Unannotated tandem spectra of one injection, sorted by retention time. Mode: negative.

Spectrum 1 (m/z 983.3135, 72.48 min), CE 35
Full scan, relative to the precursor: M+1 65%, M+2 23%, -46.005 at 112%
Strong (>40%): m/z 845.483, 965.332
Medium (10-40%): m/z 588.765, 625.250, 655.252, 757.252, 799.377, 878.911, 928.467, 951.471

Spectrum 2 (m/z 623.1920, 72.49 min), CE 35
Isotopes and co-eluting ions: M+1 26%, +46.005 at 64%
Strong (>40%): m/z 503.178
Medium (10-40%): m/z 459.242, 579.395
Weak (<10%): m/z 216.979, 427.254, 429.313, 443.154, 444.185, 489.007, 578.780

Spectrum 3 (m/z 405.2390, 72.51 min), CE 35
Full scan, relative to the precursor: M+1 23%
Strong (>40%): m/z 361.324
Weak (<10%): m/z 233.246, 260.270, 261.296, 278.185, 341.386, 343.387, 359.264, 387.293

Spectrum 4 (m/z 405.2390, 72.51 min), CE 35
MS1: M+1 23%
Strong (>40%): m/z 361.297, 362.384
Weak (<10%): m/z 233.153, 234.238, 278.247, 279.175, 343.231, 344.383, 360.239, 388.143

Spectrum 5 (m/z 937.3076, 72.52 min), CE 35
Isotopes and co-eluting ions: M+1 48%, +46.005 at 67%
Strong (>40%): m/z 799.377
Medium (10-40%): m/z 773.435
Weak (<10%): m/z 661.357, 678.405, 679.518, 755.451, 757.244, 771.289, 919.235

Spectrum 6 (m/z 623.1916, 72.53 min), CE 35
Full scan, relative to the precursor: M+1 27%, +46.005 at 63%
Strong (>40%): m/z 503.249
Medium (10-40%): m/z 459.199, 579.317
Weak (<10%): m/z 216.988, 359.146, 427.294, 429.390, 443.218, 444.231, 591.423

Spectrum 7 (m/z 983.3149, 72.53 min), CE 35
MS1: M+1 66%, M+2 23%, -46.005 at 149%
Strong (>40%): m/z 654.526, 673.280, 709.427, 789.521, 831.299, 844.632, 847.036, 895.304, 939.614, 965.711

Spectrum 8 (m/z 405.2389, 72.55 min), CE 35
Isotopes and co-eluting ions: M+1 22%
Strong (>40%): m/z 361.312, 362.330
Weak (<10%): m/z 233.152, 234.259, 261.184, 278.174, 279.240, 343.298, 344.274, 360.246

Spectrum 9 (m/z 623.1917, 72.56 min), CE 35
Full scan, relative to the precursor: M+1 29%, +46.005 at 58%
Strong (>40%): m/z 503.230
Medium (10-40%): m/z 427.332, 459.195, 579.240
Weak (<10%): m/z 217.034, 317.158, 379.772, 429.367, 444.330, 445.289

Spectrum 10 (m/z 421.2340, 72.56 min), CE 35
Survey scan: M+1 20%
Strong (>40%): m/z 225.117, 357.359, 375.168, 377.321
Medium (10-40%): m/z 180.971, 275.321, 325.237, 339.377, 359.252, 403.363

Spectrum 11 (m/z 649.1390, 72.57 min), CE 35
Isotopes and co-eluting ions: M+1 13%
Strong (>40%): m/z 605.221
Medium (10-40%): m/z 603.172, 625.764, 630.663, 631.516, 639.638
Weak (<10%): m/z 240.226, 379.192, 474.253, 626.786

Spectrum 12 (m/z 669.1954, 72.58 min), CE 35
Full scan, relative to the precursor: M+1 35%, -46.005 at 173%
Strong (>40%): m/z 622.996, 639.448
Medium (10-40%): m/z 311.070, 378.971, 548.409, 549.264, 600.932, 625.551, 644.546, 651.372

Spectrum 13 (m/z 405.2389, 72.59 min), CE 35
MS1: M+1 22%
Strong (>40%): m/z 361.323, 362.299
Weak (<10%): m/z 233.239, 234.196, 262.188, 278.239, 279.198, 343.253, 344.406, 360.206

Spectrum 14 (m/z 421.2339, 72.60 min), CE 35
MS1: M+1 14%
Strong (>40%): m/z 225.021, 357.211, 377.379
Medium (10-40%): m/z 181.110, 339.412, 375.127, 389.392, 403.334
Weak (<10%): m/z 275.012, 359.345

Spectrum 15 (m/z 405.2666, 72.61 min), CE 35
Strong (>40%): m/z 361.261
Weak (<10%): m/z 233.204, 260.201, 261.309, 278.251, 343.421, 359.272, 387.340

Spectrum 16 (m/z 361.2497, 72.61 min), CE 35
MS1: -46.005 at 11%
Strong (>40%): m/z 233.246, 278.135, 343.282
Medium (10-40%): m/z 235.163, 260.192, 261.280, 276.339, 318.335, 344.331
Weak (<10%): m/z 316.354

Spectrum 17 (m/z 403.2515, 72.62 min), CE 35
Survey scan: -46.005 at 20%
Strong (>40%): m/z 357.215, 359.371
Medium (10-40%): m/z 274.263, 339.274, 385.448
Weak (<10%): m/z 289.200, 312.362, 317.365, 358.754, 380.126

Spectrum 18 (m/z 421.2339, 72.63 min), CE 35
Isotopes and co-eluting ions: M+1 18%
Strong (>40%): m/z 224.976, 375.141, 377.288
Medium (10-40%): m/z 181.086, 275.246, 339.364, 357.275, 359.405
Weak (<10%): m/z 389.186, 403.286

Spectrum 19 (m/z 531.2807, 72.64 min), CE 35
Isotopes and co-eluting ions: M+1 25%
Strong (>40%): m/z 249.228, 485.110
Medium (10-40%): m/z 253.133, 487.370, 495.232, 496.269
Weak (<10%): m/z 271.221, 468.310, 471.514, 473.315

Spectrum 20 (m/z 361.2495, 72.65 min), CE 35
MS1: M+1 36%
Strong (>40%): m/z 233.253, 278.346, 343.253
Medium (10-40%): m/z 235.263, 261.315, 318.283, 344.339
Weak (<10%): m/z 260.281, 276.303, 316.269

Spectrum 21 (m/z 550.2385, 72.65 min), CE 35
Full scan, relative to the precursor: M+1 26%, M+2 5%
Strong (>40%): m/z 290.255, 308.172, 309.115, 413.038, 505.217, 515.386
Medium (10-40%): m/z 273.268, 291.155, 455.332, 507.261

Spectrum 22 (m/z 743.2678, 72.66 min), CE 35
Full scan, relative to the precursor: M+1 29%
Strong (>40%): m/z 711.422
Medium (10-40%): m/z 320.230, 396.090, 431.403, 697.413, 704.819, 715.982, 725.173
Weak (<10%): m/z 549.493, 575.278

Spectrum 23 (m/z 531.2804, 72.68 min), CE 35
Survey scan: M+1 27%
Strong (>40%): m/z 249.256, 485.034
Medium (10-40%): m/z 253.154, 485.658, 495.279, 496.265
Weak (<10%): m/z 431.262, 471.394, 487.228, 513.445

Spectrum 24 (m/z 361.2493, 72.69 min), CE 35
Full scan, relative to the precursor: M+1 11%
Strong (>40%): m/z 233.210, 278.237, 343.257
Medium (10-40%): m/z 165.064, 261.300, 318.394, 344.399
Weak (<10%): m/z 153.012, 207.230, 235.096

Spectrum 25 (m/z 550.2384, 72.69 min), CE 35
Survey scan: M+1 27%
Strong (>40%): m/z 291.114, 308.145, 505.237, 533.474
Medium (10-40%): m/z 254.114, 290.147, 413.242, 454.177, 455.421, 507.560

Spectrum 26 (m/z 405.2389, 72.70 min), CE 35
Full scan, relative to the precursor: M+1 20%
Strong (>40%): m/z 363.360, 389.326
Medium (10-40%): m/z 311.003, 361.228, 362.315
Weak (<10%): m/z 233.104, 234.285, 235.263, 343.374, 345.268

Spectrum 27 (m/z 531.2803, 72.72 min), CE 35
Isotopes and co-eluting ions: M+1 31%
Strong (>40%): m/z 249.308, 485.171
Weak (<10%): m/z 253.125, 359.376, 369.209, 379.199, 431.223, 459.363, 495.297, 496.362

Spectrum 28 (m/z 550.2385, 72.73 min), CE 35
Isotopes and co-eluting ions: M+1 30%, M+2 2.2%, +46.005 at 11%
Strong (>40%): m/z 254.122, 309.134, 454.952, 505.258, 533.062
Medium (10-40%): m/z 291.215, 316.962, 462.111, 506.233, 515.374

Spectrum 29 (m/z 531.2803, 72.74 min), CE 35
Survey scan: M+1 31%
Strong (>40%): m/z 250.234, 486.235, 496.164
Medium (10-40%): m/z 249.205, 252.975, 485.564, 514.085
Weak (<10%): m/z 432.378, 488.444, 514.960

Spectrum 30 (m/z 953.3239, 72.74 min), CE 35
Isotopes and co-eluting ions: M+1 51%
Strong (>40%): m/z 597.339, 625.088, 756.152, 757.307, 759.138, 777.351, 801.356, 905.221, 935.288
Medium (10-40%): m/z 815.383

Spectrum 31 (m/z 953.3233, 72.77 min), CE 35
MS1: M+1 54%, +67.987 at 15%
Strong (>40%): m/z 597.379, 625.202, 756.594, 757.317, 777.212, 801.248, 833.143, 905.269, 935.288
Medium (10-40%): m/z 755.250

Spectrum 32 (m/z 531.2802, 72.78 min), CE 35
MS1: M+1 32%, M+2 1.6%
Strong (>40%): m/z 249.182, 250.288, 486.038
Medium (10-40%): m/z 253.239, 460.248, 472.500, 488.124, 496.216, 497.188
Weak (<10%): m/z 480.834

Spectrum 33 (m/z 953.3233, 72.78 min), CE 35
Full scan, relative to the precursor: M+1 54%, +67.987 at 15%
Strong (>40%): m/z 757.324, 758.306, 778.429, 802.217, 906.336, 935.907
Medium (10-40%): m/z 598.438, 777.419, 812.286, 816.422

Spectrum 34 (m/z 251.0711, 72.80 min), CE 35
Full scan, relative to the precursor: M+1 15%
Strong (>40%): m/z 208.173, 223.210
Medium (10-40%): m/z 181.142, 194.128, 209.179, 224.136
Weak (<10%): m/z 173.852, 195.081, 222.272, 225.118

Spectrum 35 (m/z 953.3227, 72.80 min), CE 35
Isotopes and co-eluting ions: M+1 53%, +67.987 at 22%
Strong (>40%): m/z 597.258, 757.312, 777.210, 801.228, 833.345, 935.330
Medium (10-40%): m/z 549.288, 756.312, 771.064, 905.259

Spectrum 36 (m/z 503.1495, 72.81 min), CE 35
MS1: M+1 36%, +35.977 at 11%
Strong (>40%): m/z 251.039, 295.101
Medium (10-40%): m/z 457.376, 459.015, 485.176, 488.045
Weak (<10%): m/z 339.267, 383.215, 459.706, 484.319

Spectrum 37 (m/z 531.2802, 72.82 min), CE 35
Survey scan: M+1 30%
Strong (>40%): m/z 250.234, 486.171
Medium (10-40%): m/z 249.278, 253.149, 254.167, 485.380, 512.504
Weak (<10%): m/z 179.086, 473.143, 496.082

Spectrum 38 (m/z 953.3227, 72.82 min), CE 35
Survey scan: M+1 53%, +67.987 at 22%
Strong (>40%): m/z 597.261, 598.301, 757.251, 777.444, 778.287, 802.347, 812.114, 905.537, 906.334, 936.342

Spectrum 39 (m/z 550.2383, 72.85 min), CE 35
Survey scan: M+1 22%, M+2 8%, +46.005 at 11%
Strong (>40%): m/z 290.047, 308.211, 506.370
Medium (10-40%): m/z 210.148, 384.149, 454.306, 470.548, 482.248, 514.344, 532.231

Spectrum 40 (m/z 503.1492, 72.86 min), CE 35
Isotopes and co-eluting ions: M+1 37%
Strong (>40%): m/z 251.192, 252.138, 418.874
Medium (10-40%): m/z 294.921, 457.217, 458.214, 459.509, 485.501, 486.538, 488.944

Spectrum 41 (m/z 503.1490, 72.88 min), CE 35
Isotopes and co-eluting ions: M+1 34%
Strong (>40%): m/z 251.117, 252.222, 295.152
Medium (10-40%): m/z 338.960, 417.809, 468.164, 485.563, 486.451, 488.476, 489.259

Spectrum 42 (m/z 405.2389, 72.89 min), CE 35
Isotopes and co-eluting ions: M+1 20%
Strong (>40%): m/z 361.301
Weak (<10%): m/z 233.185, 261.327, 278.240, 341.388, 359.218, 387.113

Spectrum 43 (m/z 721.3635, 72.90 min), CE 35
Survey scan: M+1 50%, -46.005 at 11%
Strong (>40%): m/z 675.224
Weak (<10%): m/z 255.181, 391.194, 397.234, 415.338, 465.467, 469.426, 499.499, 625.481, 677.091

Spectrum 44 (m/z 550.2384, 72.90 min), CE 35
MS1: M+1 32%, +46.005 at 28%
Strong (>40%): m/z 254.045, 290.143, 308.103, 454.308, 506.271
Medium (10-40%): m/z 384.074, 412.403, 514.267, 532.387, 540.754

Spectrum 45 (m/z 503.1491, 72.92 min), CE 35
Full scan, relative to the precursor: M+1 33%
Strong (>40%): m/z 251.063, 252.171
Medium (10-40%): m/z 295.042, 382.952, 485.767, 488.209, 489.314
Weak (<10%): m/z 339.105, 459.071, 460.158

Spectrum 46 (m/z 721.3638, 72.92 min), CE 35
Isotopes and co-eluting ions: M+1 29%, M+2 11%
Strong (>40%): m/z 675.234
Medium (10-40%): m/z 397.286
Weak (<10%): m/z 465.379, 468.037, 469.206, 625.305, 659.632, 677.572, 685.446, 703.507

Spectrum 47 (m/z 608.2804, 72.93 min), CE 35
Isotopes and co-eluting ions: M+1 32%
Strong (>40%): m/z 312.210, 348.232, 366.126
Medium (10-40%): m/z 564.297, 590.302
Weak (<10%): m/z 268.151, 294.169, 330.162, 512.395, 528.066

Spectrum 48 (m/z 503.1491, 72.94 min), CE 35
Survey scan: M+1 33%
Strong (>40%): m/z 251.268, 252.130, 253.160, 459.338, 461.355
Medium (10-40%): m/z 325.304, 403.321, 462.242, 469.357, 489.422

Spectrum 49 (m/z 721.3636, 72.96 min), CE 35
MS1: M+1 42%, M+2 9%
Strong (>40%): m/z 675.326
Medium (10-40%): m/z 397.200, 469.264
Weak (<10%): m/z 255.266, 391.316, 468.081, 623.448, 625.593, 674.633, 676.929

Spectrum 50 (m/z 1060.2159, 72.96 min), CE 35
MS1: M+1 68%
Strong (>40%): m/z 809.239
Weak (<10%): m/z 807.404

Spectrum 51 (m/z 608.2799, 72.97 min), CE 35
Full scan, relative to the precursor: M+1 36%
Strong (>40%): m/z 348.235, 366.302
Medium (10-40%): m/z 312.172, 330.050, 564.450, 590.425
Weak (<10%): m/z 294.183, 528.267, 572.254, 600.235

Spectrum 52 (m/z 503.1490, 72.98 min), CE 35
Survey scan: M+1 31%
Strong (>40%): m/z 252.076, 487.481
Medium (10-40%): m/z 184.777, 253.146, 297.118, 343.270, 425.289, 459.241, 473.284, 490.157

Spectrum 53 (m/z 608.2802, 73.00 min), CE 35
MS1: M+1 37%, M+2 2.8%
Strong (>40%): m/z 348.164, 366.234
Medium (10-40%): m/z 312.173, 564.493, 590.423
Weak (<10%): m/z 186.098, 294.254, 330.179, 554.413, 563.761

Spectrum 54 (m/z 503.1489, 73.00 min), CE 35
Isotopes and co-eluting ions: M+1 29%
Strong (>40%): m/z 460.998, 489.370, 490.327
Medium (10-40%): m/z 307.066, 343.233, 371.201, 443.169, 459.021, 487.393, 488.158

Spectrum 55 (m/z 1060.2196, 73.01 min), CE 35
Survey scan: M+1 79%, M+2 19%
Strong (>40%): m/z 809.246

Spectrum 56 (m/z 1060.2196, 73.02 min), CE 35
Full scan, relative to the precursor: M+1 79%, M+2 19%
Strong (>40%): m/z 809.272, 810.217

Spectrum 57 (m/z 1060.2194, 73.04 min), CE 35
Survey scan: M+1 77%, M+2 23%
Strong (>40%): m/z 809.245
Weak (<10%): m/z 807.363

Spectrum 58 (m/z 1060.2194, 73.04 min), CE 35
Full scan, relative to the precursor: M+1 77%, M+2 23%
Strong (>40%): m/z 809.233, 810.264

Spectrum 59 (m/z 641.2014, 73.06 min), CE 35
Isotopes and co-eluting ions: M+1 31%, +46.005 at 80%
Strong (>40%): m/z 503.211
Weak (<10%): m/z 357.229, 459.273, 475.309, 477.322, 521.117

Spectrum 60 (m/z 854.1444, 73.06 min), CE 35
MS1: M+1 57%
Strong (>40%): m/z 603.141, 809.273
Medium (10-40%): m/z 558.227, 559.277
Weak (<10%): m/z 556.225, 601.146, 808.068, 810.231

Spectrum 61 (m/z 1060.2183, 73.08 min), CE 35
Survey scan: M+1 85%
Strong (>40%): m/z 809.303, 810.242

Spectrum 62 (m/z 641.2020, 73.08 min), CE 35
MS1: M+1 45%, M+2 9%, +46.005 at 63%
Strong (>40%): m/z 503.215
Weak (<10%): m/z 357.269, 459.294, 475.195, 477.287, 521.117

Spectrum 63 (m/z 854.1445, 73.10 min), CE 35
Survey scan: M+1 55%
Strong (>40%): m/z 603.086, 809.271
Medium (10-40%): m/z 558.125, 559.207
Weak (<10%): m/z 601.294, 808.500, 810.354

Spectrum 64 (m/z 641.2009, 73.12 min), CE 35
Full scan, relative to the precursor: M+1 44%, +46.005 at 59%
Strong (>40%): m/z 503.259
Weak (<10%): m/z 357.296, 459.258, 477.246, 521.115

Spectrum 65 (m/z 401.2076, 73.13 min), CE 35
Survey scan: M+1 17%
Strong (>40%): m/z 357.264
Weak (<10%): m/z 165.150, 189.177, 203.152, 232.095, 254.164, 271.725, 274.238, 286.287, 314.253

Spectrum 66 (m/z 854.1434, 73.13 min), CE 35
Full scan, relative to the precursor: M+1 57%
Strong (>40%): m/z 558.177, 603.041, 809.263
Medium (10-40%): m/z 559.274, 808.577
Weak (<10%): m/z 810.151

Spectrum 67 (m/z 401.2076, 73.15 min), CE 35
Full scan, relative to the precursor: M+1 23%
Strong (>40%): m/z 357.277
Weak (<10%): m/z 165.128, 203.122, 232.206, 254.263, 255.203, 272.320, 274.281, 314.325, 339.234

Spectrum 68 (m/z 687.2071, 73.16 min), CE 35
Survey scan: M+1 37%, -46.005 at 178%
Strong (>40%): m/z 434.280, 435.393, 514.714, 549.574, 641.053, 654.651
Medium (10-40%): m/z 453.154, 583.260, 643.518, 668.588

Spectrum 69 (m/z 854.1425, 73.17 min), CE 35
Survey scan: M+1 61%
Strong (>40%): m/z 558.187, 559.195, 603.112, 809.276, 810.248
Medium (10-40%): m/z 560.297, 604.123
Weak (<10%): m/z 811.254

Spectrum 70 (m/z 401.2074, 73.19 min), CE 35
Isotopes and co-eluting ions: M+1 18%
Strong (>40%): m/z 357.288
Weak (<10%): m/z 165.173, 189.199, 203.204, 254.214, 255.268, 271.180, 272.209, 274.130, 314.380

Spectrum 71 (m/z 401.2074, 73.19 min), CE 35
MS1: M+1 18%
Strong (>40%): m/z 357.292, 358.301
Weak (<10%): m/z 165.065, 203.168, 255.225, 272.216, 274.229, 275.158, 315.370, 340.406

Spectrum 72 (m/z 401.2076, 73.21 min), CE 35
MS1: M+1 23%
Strong (>40%): m/z 357.290, 358.312
Weak (<10%): m/z 203.047, 204.092, 255.291, 272.273, 273.254, 274.234, 275.258, 315.380

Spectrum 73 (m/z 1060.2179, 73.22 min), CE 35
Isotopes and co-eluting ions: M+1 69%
Strong (>40%): m/z 809.455, 810.277, 811.223

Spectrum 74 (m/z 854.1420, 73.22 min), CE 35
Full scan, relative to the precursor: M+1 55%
Strong (>40%): m/z 558.216, 559.238, 603.105, 809.251, 810.279
Medium (10-40%): m/z 560.248, 604.172
Weak (<10%): m/z 811.332

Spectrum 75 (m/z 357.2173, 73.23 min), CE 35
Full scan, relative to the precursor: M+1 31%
Strong (>40%): m/z 203.186, 254.175, 314.317, 339.288, 340.260
Medium (10-40%): m/z 205.174, 231.162, 271.339, 272.245, 274.279

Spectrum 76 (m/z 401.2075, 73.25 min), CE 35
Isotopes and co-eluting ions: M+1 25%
Strong (>40%): m/z 357.283, 358.306
Weak (<10%): m/z 193.174, 203.182, 255.225, 272.231, 274.278, 275.255, 314.312, 315.300

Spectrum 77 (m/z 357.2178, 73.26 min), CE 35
Strong (>40%): m/z 203.141, 254.180, 272.289, 314.209, 339.277, 340.282
Medium (10-40%): m/z 205.006, 245.152, 255.228, 274.300

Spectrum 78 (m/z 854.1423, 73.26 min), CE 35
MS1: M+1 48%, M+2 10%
Strong (>40%): m/z 558.155, 559.224, 603.096, 809.252, 810.265
Medium (10-40%): m/z 560.185, 604.205
Weak (<10%): m/z 811.322

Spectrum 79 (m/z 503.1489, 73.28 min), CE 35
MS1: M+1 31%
Strong (>40%): m/z 251.120
Medium (10-40%): m/z 488.279
Weak (<10%): m/z 295.005, 338.992, 365.163, 383.150, 457.234, 459.255, 485.380, 489.337

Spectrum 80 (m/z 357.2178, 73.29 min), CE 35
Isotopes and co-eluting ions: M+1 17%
Strong (>40%): m/z 203.194, 254.187, 272.294, 314.302, 339.262, 340.246
Medium (10-40%): m/z 189.107, 255.274, 271.174, 274.223

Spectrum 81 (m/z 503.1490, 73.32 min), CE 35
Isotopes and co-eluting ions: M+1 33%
Strong (>40%): m/z 251.123, 252.200
Medium (10-40%): m/z 295.155, 365.086, 458.300, 468.327, 488.125, 490.309
Weak (<10%): m/z 460.249, 485.489

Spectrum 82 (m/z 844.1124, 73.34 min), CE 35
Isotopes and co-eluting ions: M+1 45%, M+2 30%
Strong (>40%): m/z 593.141
Weak (<10%): m/z 591.414

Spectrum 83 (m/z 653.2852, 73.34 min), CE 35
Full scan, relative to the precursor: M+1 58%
Strong (>40%): m/z 518.911, 575.763, 609.313, 634.773
Medium (10-40%): m/z 461.036, 477.508, 489.091, 501.297, 533.282, 621.629

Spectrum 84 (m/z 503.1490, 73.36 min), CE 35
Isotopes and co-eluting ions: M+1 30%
Strong (>40%): m/z 251.130, 252.173, 294.889
Medium (10-40%): m/z 296.191, 443.300, 456.267, 460.464, 468.376, 485.273, 488.221

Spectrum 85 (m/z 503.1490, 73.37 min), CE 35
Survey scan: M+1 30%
Strong (>40%): m/z 251.207, 252.021, 253.062, 459.197
Medium (10-40%): m/z 295.274, 383.458, 417.023, 469.427, 472.294, 486.371

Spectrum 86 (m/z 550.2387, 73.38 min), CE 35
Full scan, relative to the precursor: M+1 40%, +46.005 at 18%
Strong (>40%): m/z 308.251, 384.206
Medium (10-40%): m/z 254.163, 290.181, 348.368, 366.141, 506.318, 514.060
Weak (<10%): m/z 330.383, 356.003

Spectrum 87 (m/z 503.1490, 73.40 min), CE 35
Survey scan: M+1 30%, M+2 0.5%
Strong (>40%): m/z 250.984, 252.151, 253.120, 459.341, 461.372, 487.484
Medium (10-40%): m/z 185.078, 408.832, 417.014, 460.252

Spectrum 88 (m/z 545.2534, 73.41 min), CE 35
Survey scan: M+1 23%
Strong (>40%): m/z 463.707, 481.068, 513.292, 527.291
Medium (10-40%): m/z 240.970, 355.359, 368.403, 485.308, 499.018, 501.664

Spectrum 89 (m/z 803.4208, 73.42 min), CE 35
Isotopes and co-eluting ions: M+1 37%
Strong (>40%): m/z 357.420, 401.382, 601.070, 683.367, 687.891, 711.658, 741.391, 757.194, 785.308
Medium (10-40%): m/z 705.277

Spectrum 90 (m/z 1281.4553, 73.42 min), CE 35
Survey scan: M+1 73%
Strong (>40%): m/z 1069.351, 1263.410
Medium (10-40%): m/z 861.269, 909.320, 1057.222, 1085.385, 1087.287, 1105.428, 1139.609, 1233.480

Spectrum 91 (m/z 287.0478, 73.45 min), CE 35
Strong (>40%): m/z 251.156
Medium (10-40%): m/z 269.312
Weak (<10%): m/z 110.017, 147.189, 150.831, 242.228, 244.304, 245.037, 267.074, 271.162

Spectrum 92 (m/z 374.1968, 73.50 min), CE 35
Strong (>40%): m/z 286.311, 356.292
Medium (10-40%): m/z 164.126, 207.892, 258.246, 276.262, 330.302, 355.676
Weak (<10%): m/z 114.940, 147.038

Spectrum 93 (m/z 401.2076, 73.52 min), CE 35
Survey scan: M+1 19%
Strong (>40%): m/z 357.280
Weak (<10%): m/z 165.061, 189.115, 203.177, 254.319, 272.295, 274.191, 286.237, 314.293, 339.354

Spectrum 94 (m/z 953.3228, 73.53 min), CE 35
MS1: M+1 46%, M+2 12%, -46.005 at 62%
Strong (>40%): m/z 757.240, 777.370, 789.277, 815.318, 935.311
Medium (10-40%): m/z 679.377, 759.233, 771.208, 833.380, 905.236

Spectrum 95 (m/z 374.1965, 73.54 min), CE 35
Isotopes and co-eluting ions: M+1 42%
Strong (>40%): m/z 286.200, 356.295
Medium (10-40%): m/z 208.075, 258.290, 276.183, 330.204, 355.332
Weak (<10%): m/z 147.966, 164.149, 312.356

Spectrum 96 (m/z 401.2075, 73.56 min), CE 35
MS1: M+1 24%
Strong (>40%): m/z 357.282
Weak (<10%): m/z 165.103, 203.150, 232.241, 234.107, 254.173, 255.253, 271.324, 274.240, 339.303

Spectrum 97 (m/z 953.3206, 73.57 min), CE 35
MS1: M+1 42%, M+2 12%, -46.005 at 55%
Strong (>40%): m/z 757.269, 935.279
Medium (10-40%): m/z 597.196, 759.361, 771.185, 777.302, 815.240, 833.174, 905.204
Weak (<10%): m/z 579.094

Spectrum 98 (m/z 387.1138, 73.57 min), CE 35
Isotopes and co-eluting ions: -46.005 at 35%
Strong (>40%): m/z 341.129
Medium (10-40%): m/z 343.212
Weak (<10%): m/z 217.181, 221.061, 258.184, 272.194, 315.336, 351.063, 368.456, 371.423

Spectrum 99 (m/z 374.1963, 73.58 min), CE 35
Strong (>40%): m/z 276.286, 286.324, 356.427
Medium (10-40%): m/z 163.920, 208.102, 258.300, 330.290
Weak (<10%): m/z 115.025, 312.266, 318.295

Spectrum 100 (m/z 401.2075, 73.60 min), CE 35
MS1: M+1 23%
Strong (>40%): m/z 357.295
Weak (<10%): m/z 165.065, 203.161, 254.225, 255.117, 272.342, 274.275, 314.315, 355.254, 369.326

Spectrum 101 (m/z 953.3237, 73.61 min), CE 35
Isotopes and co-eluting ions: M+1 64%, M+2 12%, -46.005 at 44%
Strong (>40%): m/z 757.164
Medium (10-40%): m/z 597.357, 759.250, 777.336, 789.327, 811.369, 815.466, 935.244
Weak (<10%): m/z 817.550, 875.142

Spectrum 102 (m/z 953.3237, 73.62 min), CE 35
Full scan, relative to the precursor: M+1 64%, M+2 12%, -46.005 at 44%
Strong (>40%): m/z 597.401, 598.298, 757.122, 758.214, 816.263, 935.634, 936.344
Medium (10-40%): m/z 815.311, 913.006, 922.901

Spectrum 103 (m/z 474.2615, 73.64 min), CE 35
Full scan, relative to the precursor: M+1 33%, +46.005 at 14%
Strong (>40%): m/z 277.337
Weak (<10%): m/z 214.023, 386.287, 428.160, 430.210

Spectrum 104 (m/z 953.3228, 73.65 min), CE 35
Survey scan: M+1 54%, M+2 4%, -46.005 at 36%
Strong (>40%): m/z 598.341, 758.318, 936.473
Medium (10-40%): m/z 531.217, 581.367, 597.226, 757.349, 777.933, 778.624, 790.323

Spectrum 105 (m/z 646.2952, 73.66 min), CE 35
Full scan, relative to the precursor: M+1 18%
Strong (>40%): m/z 272.174
Medium (10-40%): m/z 254.091, 308.046, 373.330, 599.993
Weak (<10%): m/z 210.192, 394.961, 564.786, 626.792, 628.401

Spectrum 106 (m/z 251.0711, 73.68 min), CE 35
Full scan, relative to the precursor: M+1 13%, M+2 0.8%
Strong (>40%): m/z 208.075, 223.031
Medium (10-40%): m/z 207.111, 208.990, 220.028, 222.164, 224.114
Weak (<10%): m/z 168.203, 192.134, 221.189

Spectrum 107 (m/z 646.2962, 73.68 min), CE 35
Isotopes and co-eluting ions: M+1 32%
Strong (>40%): m/z 272.183
Medium (10-40%): m/z 254.093, 308.260, 373.299
Weak (<10%): m/z 210.029, 517.149, 517.789, 600.239, 628.331, 631.122

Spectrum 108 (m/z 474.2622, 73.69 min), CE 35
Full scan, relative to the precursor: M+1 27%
Strong (>40%): m/z 277.342
Weak (<10%): m/z 214.061, 428.109, 430.236

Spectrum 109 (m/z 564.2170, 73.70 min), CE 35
Strong (>40%): m/z 239.076, 269.184, 270.143, 432.247, 520.369
Medium (10-40%): m/z 257.244, 306.192, 468.322, 502.293, 546.235

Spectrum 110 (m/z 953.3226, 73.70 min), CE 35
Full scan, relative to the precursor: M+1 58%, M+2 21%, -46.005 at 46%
Strong (>40%): m/z 757.299, 758.305, 777.183, 936.170
Medium (10-40%): m/z 581.312, 778.308, 790.327, 815.455, 816.341, 833.692

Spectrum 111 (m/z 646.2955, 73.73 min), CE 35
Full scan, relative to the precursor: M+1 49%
Strong (>40%): m/z 272.100
Medium (10-40%): m/z 254.177, 308.180, 373.419
Weak (<10%): m/z 210.072, 525.284, 558.905, 583.590, 600.056, 627.833

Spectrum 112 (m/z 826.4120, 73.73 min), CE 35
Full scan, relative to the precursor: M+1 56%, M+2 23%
Strong (>40%): m/z 782.444
Weak (<10%): m/z 707.294, 710.624, 746.562, 764.379, 780.927, 808.374

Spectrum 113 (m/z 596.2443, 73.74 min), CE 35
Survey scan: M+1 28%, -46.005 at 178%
Strong (>40%): m/z 546.202, 578.212
Medium (10-40%): m/z 564.268
Weak (<10%): m/z 457.733, 510.265, 542.322, 550.397, 552.589, 575.422, 577.062

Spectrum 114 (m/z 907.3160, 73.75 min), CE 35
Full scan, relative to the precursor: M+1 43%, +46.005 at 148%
Strong (>40%): m/z 535.177, 681.305, 695.343, 699.384, 731.190, 889.485
Medium (10-40%): m/z 575.399, 713.259, 838.477, 888.854

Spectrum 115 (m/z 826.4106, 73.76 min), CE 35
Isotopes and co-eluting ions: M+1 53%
Strong (>40%): m/z 782.409
Weak (<10%): m/z 707.305, 746.533, 764.405, 779.667, 808.501

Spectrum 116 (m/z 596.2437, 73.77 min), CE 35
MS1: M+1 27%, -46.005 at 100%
Strong (>40%): m/z 546.235, 578.135
Medium (10-40%): m/z 510.277
Weak (<10%): m/z 286.167, 507.431, 549.873, 560.224, 564.279, 569.433, 575.685

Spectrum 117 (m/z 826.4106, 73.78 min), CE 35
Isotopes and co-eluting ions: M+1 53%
Strong (>40%): m/z 782.431, 783.505
Weak (<10%): m/z 746.578, 747.507, 765.404, 780.254, 808.367, 809.547

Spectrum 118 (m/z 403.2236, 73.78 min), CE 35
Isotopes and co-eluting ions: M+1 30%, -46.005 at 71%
Strong (>40%): m/z 357.235
Medium (10-40%): m/z 339.359, 359.338
Weak (<10%): m/z 205.110, 257.296, 316.270, 358.301, 363.880, 384.651, 385.389

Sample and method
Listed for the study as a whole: Petroselinum crispum, blank sample
Mass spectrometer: LTQ-FT (Thermo Fisher Scientific)
Sample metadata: treatment: cultivation shelf grown, 34S labeled; tissue: root; cultivar: Paramount; organism: Petroselinum crispum
Project: LC-MS analysis of parsley
